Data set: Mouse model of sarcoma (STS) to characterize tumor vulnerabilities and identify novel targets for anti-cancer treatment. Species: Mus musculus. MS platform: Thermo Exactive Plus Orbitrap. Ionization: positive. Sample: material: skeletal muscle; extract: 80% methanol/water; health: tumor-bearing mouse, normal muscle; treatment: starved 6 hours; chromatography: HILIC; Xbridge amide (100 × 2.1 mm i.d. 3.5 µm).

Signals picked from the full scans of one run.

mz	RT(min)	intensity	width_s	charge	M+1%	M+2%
286.202	3.79	1.4e5	20	1	15	-
405.274	3.79	3.7e4	27	-	-	-
78.174	3.79	3.7e4	6	-	-	-
111.055	3.82	3.4e5	121	1	7	-
154.061	3.82	1.9e5	17	-	-	-
856.584	3.82	1.5e5	29	1	53	-
86.728	3.82	1.3e5	26	-	-	-
97.029	3.82	9.1e4	17	-	-	-
193.088	3.82	6.0e4	13	-	-	-
216.196	3.82	5.7e4	13	-	-	-
540.029	3.82	4.5e4	29	3	108	-
101.041	3.82	3.7e4	14	-	-	-
215.070	3.82	3.1e4	14	-	-	-
95.060	3.82	2.9e4	28	-	-	-
669.334	3.82	2.7e4	42	1	46	-
88.061	3.82	2.2e4	22	-	-	-
286.104	3.84	1.1e5	17	1	13	-
405.525	3.84	3.4e4	32	-	-	-
212.103	3.84	3.0e4	14	-	-	-
81.170	3.84	2.3e4	24	-	-	-
818.569	3.88	3.5e5	27	-	-	-
793.558	3.88	3.3e5	27	-	-	-
731.542	3.88	3.0e5	26	-	-	-
192.160	3.88	1.4e5	22	1	10	-
719.570	3.88	1.2e5	20	1	44	14
112.051	3.88	1.1e5	30	-	-	-
772.527	3.88	9.0e4	25	1	51	15
814.537	3.88	4.5e4	26	1	46	-
78.286	3.88	4.1e4	8	-	-	-
97.040	3.88	4.1e4	71	-	-	-
151.062	3.88	2.9e4	20	-	-	-
189.124	3.88	2.6e4	23	-	-	-
310.148	3.88	2.5e4	12	-	-	-
237.091	3.88	2.2e4	12	-	-	-
240.065	3.88	2.2e4	20	-	-	-
269.114	3.88	1.9e4	29	-	-	-
154.098	3.90	1.3e5	22	1	7	-
198.043	3.90	4.3e4	18	-	-	-
814.575	3.90	4.0e4	24	1	53	-
356.243	3.90	2.3e4	15	-	-	-
89.841	3.93	2.6e4	12	-	-	-
159.028	3.95	6.1e4	16	-	-	-
78.174	3.97	1.4e5	12	-	-	-
138.043	3.97	1.0e5	16	-	-	-
288.290	3.97	7.8e4	9	1	16	-
86.951	3.97	6.1e4	9	-	-	-
84.172	3.97	3.1e4	15	-	-	-
112.896	3.99	7.4e4	35	-	-	-
209.105	3.99	6.0e4	49	-	-	-
237.137	3.99	4.6e4	88	-	-	-
96.922	3.99	4.1e4	5	-	-	-
435.167	3.99	3.9e4	61	-	-	-
725.559	3.99	3.6e4	20	1	41	-
80.948	3.99	2.4e4	29	-	-	-
819.572	4.02	1.8e5	27	-	-	-
84.061	4.02	9.6e4	24	-	-	-
274.274	4.02	6.1e4	15	-	-	-
78.286	4.02	5.9e4	16	-	-	-
759.564	4.02	5.5e4	32	-	-	-
184.064	4.02	5.2e4	27	-	-	-
137.051	4.02	4.7e4	17	-	-	-
87.063	4.02	3.6e4	12	-	-	-
741.526	4.02	3.3e4	25	-	-	-
882.604	4.02	3.0e4	31	-	-	-
430.244	4.02	2.9e4	47	-	-	-
316.321	4.02	1.9e4	11	-	-	-
114.062	4.04	1.2e5	7	-	-	-
250.105	4.04	9.5e4	11	-	-	-
235.175	4.04	3.9e4	8	-	-	-
419.775	4.04	3.9e4	8	-	-	-
114.060	4.04	3.0e4	11	-	-	-
469.343	4.04	2.9e4	8	-	-	-
893.610	4.04	2.4e4	15	-	-	-
245.077	4.04	2.2e4	17	-	-	-
404.306	4.06	5.5e4	7	-	-	-
114.052	4.06	2.7e4	13	-	-	-
89.617	4.08	2.6e5	11	-	-	-
730.592	4.08	9.4e4	29	-	-	-
274.201	4.08	7.5e4	21	1	14	-
114.079	4.08	3.1e4	9	-	-	-
113.035	4.11	1.8e5	19	1	6	-
473.252	4.11	4.8e4	102	-	-	-
226.082	4.11	4.8e4	20	-	-	-
869.616	4.11	4.1e4	17	1	51	-
816.590	4.11	3.2e4	31	1	61	-
883.602	4.11	2.0e4	24	-	-	-
139.050	4.13	3.3e5	8	-	-	-
298.274	4.13	5.4e4	8	-	-	-
280.264	4.13	2.6e4	8	-	-	-
158.097	4.13	2.6e4	68	-	-	-
138.055	4.13	2.0e4	28	-	-	-
300.290	4.15	2.8e5	12	1	23	-
282.279	4.15	1.3e5	13	1	24	-
840.550	4.15	5.8e4	32	1	52	-
740.525	4.15	5.2e4	28	-	-	-
213.054	4.15	3.5e4	33	-	-	-
405.775	4.15	3.0e4	21	-	-	-
731.596	4.15	2.9e4	17	-	-	-
301.178	4.15	2.3e4	57	-	-	-
111.092	4.17	2.9e5	37	-	-	-
729.591	4.17	2.2e5	23	-	-	-
768.554	4.17	2.2e5	28	1	53	-
794.568	4.17	2.2e5	32	1	40	15
89.728	4.17	1.9e5	9	-	-	-
79.021	4.17	1.1e5	58	-	-	-
136.940	4.17	5.3e4	55	-	-	-
718.536	4.17	5.1e4	23	1	52	-
87.063	4.17	4.9e4	9	-	-	-
371.168	4.17	4.3e4	19	-	-	-
895.630	4.17	4.2e4	21	1	50	-
152.022	4.17	3.5e4	24	-	-	-
84.172	4.17	3.3e4	8	-	-	-
89.952	4.17	1.9e4	7	-	-	-
312.196	4.19	4.6e4	9	-	-	-
286.274	4.19	3.2e4	9	-	-	-
191.085	4.22	5.7e4	17	-	-	-
228.122	4.22	2.7e4	17	-	-	-
88.076	4.24	4.7e5	7	-	-	-
115.063	4.24	3.1e5	8	1	4	-
136.048	4.24	2.0e5	20	-	-	-
219.175	4.24	1.4e5	8	1	13	-
264.232	4.24	1.2e5	7	-	-	-
184.170	4.24	4.4e4	9	-	-	-
205.118	4.24	2.9e4	21	-	-	-
560.406	4.24	2.8e4	21	-	-	-
231.145	4.24	2.6e4	24	-	-	-
164.057	4.24	2.4e4	19	-	-	-
269.101	4.24	2.2e4	20	-	-	-
293.004	4.24	2.0e4	19	-	-	-
89.841	4.26	1.8e5	11	-	-	-
278.186	4.26	4.3e4	7	-	-	-
430.244	4.26	2.8e4	7	-	-	-
764.558	4.26	2.8e4	50	1	41	-
555.365	4.26	2.5e4	5	-	-	-
78.286	4.26	2.1e4	7	-	-	-
113.060	4.26	2.1e4	16	-	-	-
153.041	4.28	9.5e4	19	-	-	-
822.600	4.28	3.4e4	34	-	-	-
260.928	4.28	3.2e4	16	-	-	-
89.952	4.28	2.5e4	8	-	-	-
776.231	4.28	2.3e4	17	-	-	-
215.126	4.28	2.3e4	71	-	-	-
818.058	4.28	2.2e4	34	-	-	-
363.273	4.28	2.2e4	23	-	-	-
437.165	4.28	2.1e4	21	-	-	-
135.003	4.28	2.1e4	9	-	-	-
92.620	4.28	2.0e4	13	-	-	-
114.893	4.28	2.0e4	11	-	-	-
74.096	4.30	1.8e5	7	-	-	-
633.395	4.33	3.1e4	7	-	-	-
218.943	4.33	2.4e4	17	-	-	-
386.259	4.33	2.2e4	8	-	-	-
267.100	4.33	2.1e4	13	-	-	-
130.086	4.35	1.7e5	16	-	-	-
282.191	4.35	2.3e4	7	-	-	-
166.073	4.37	3.3e5	15	1	5	-
114.091	4.37	3.1e5	58	-	-	-
744.555	4.37	2.1e5	34	-	-	-
251.126	4.37	5.1e4	51	-	-	-
185.115	4.37	4.5e4	12	-	-	-
351.100	4.37	4.2e4	61	-	-	-
356.280	4.37	3.8e4	7	-	-	-
336.902	4.37	3.1e4	20	-	-	-
345.204	4.37	2.7e4	96	-	-	-
452.322	4.37	2.4e4	7	-	-	-
391.305	4.37	2.3e4	16	-	-	-
279.132	4.37	1.9e4	9	-	-	-
828.551	4.39	3.6e5	30	1	53	-
844.524	4.39	2.6e5	12	1	52	21
89.841	4.39	2.4e5	23	-	-	-
201.641	4.39	8.7e4	44	-	-	-
437.303	4.39	3.2e4	7	-	-	-
89.952	4.39	3.0e4	12	-	-	-
111.067	4.39	2.1e4	45	-	-	-
335.125	4.39	2.1e4	8	-	-	-
74.097	4.41	1.9e5	14	-	-	-
807.493	4.41	8.3e4	48	-	-	-
201.892	4.41	4.0e4	44	-	-	-
466.322	4.44	1.1e5	5	1	25	-
745.559	4.44	8.6e4	37	1	24	-
170.093	4.44	4.4e4	37	-	-	-
717.588	4.44	3.8e4	29	-	-	-
116.045	4.44	3.3e4	14	-	-	-
573.396	4.44	2.3e4	7	-	-	-
306.291	4.46	3.6e5	7	1	21	-
304.300	4.46	1.6e5	7	1	19	-
334.311	4.46	5.9e4	7	-	-	-
206.154	4.46	5.5e4	9	-	-	-
220.133	4.46	3.2e4	19	-	-	-
571.380	4.48	1.1e5	5	1	38	-
126.066	4.48	1.1e5	26	-	-	-
159.051	4.48	8.2e4	14	-	-	-
412.322	4.48	6.4e4	7	1	41	-
381.327	4.48	6.1e4	5	1	26	-
337.243	4.48	4.9e4	7	-	-	-
115.050	4.48	3.8e4	20	-	-	-
439.192	4.48	3.5e4	5	-	-	-
374.212	4.50	1.1e5	7	-	-	-
141.999	4.50	9.8e4	40	-	-	-
278.233	4.50	4.2e4	8	-	-	-
